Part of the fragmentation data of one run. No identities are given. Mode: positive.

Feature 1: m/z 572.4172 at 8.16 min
[261.117 57]
[337.116 88]
[338.117 9]
[365.147 38]
[389.260 10]
[447.302 13]
[460.827 14]
[505.343 11]
[523.345 10]
[563.396 9]
[569.418 100]
[570.423 44]
[572.423 9]

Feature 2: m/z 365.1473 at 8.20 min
[243.109 10]
[365.147 100]

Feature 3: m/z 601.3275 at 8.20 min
[177.033 3]
[179.073 8]
[197.084 2]
[241.029 2]
[259.044 14]
[315.107 41]
[316.112 6]
[365.147 3]
[415.124 2]
[425.183 1]
[427.200 2]
[443.198 3]
[445.207 2]
[471.191 9]
[472.194 3]
[489.209 2]
[499.257 11]
[500.261 3]
[501.271 5]
[502.275 2]
[527.255 14]
[528.258 5]
[545.266 19]
[546.271 6]
[598.409 2]
[599.368 2]
[599.434 6]
[601.329 100]

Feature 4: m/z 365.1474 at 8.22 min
[243.107 5]
[300.895 6]
[365.148 100]

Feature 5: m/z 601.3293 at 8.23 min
[177.033 4]
[179.074 12]
[180.077 1]
[197.086 1]
[215.051 2]
[259.043 16]
[260.046 1]
[315.107 41]
[316.110 6]
[365.150 2]
[371.137 1]
[397.111 2]
[425.182 1]
[427.197 2]
[443.194 5]
[445.209 2]
[471.189 11]
[472.190 2]
[489.202 1]
[499.259 12]
[500.263 3]
[501.275 4]
[527.254 16]
[528.260 5]
[545.265 19]
[546.266 5]
[599.435 2]
[601.329 100]

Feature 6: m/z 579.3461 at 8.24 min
[134.988 3]
[153.001 8]
[162.985 7]
[180.995 42]
[189.000 4]
[199.008 8]
[207.012 2]
[216.997 7]
[219.013 8]
[235.008 36]
[236.009 3]
[237.058 8]
[244.992 16]
[261.121 4]
[263.003 100]
[264.007 12]
[267.167 3]
[275.073 3]
[281.011 3]
[293.122 3]
[319.067 13]
[337.114 4]
[375.125 3]
[393.149 3]
[449.206 5]
[576.401 6]
[576.440 5]
[577.414 8]

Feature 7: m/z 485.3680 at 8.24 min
[163.162 4]
[293.218 6]
[482.289 8]
[483.376 13]
[485.369 100]

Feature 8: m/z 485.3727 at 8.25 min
[138.097 3]
[482.284 4]
[483.370 11]
[485.366 100]

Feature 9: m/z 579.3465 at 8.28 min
[153.001 6]
[162.985 13]
[180.995 54]
[199.007 12]
[207.007 4]
[216.996 10]
[219.011 14]
[235.007 45]
[236.010 5]
[237.063 5]
[244.990 22]
[261.119 11]
[263.004 100]
[264.009 11]
[267.163 14]
[291.072 6]
[319.070 10]
[337.117 18]
[338.121 10]
[339.119 4]
[365.151 5]
[393.146 5]
[449.209 7]
[519.266 5]
[575.892 4]
[576.402 13]
[577.394 20]
[577.422 28]

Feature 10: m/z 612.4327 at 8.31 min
[267.163 2]
[337.122 2]
[608.924 2]
[609.373 5]
[609.421 9]
[609.929 7]
[610.091 2]
[610.427 3]
[610.920 2]
[612.432 100]

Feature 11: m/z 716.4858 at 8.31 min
[283.274 8]
[284.266 3]
[337.116 11]
[393.223 3]
[399.222 24]
[400.225 9]
[401.212 4]
[401.237 5]
[473.327 3]
[475.328 3]
[712.973 3]
[713.449 4]
[713.496 6]
[714.416 4]
[714.487 11]
[714.983 9]
[716.486 100]

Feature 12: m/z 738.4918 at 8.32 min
[89.062 3]
[133.090 3]
[337.113 9]
[338.116 2]
[365.146 3]
[399.224 5]
[556.470 4]
[734.810 2]
[735.543 41]
[736.546 22]
[738.497 100]

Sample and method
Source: Homo sapiens
Mass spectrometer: impact
Study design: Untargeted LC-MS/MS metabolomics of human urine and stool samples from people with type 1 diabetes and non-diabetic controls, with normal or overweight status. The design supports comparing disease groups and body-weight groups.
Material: Urine
Method: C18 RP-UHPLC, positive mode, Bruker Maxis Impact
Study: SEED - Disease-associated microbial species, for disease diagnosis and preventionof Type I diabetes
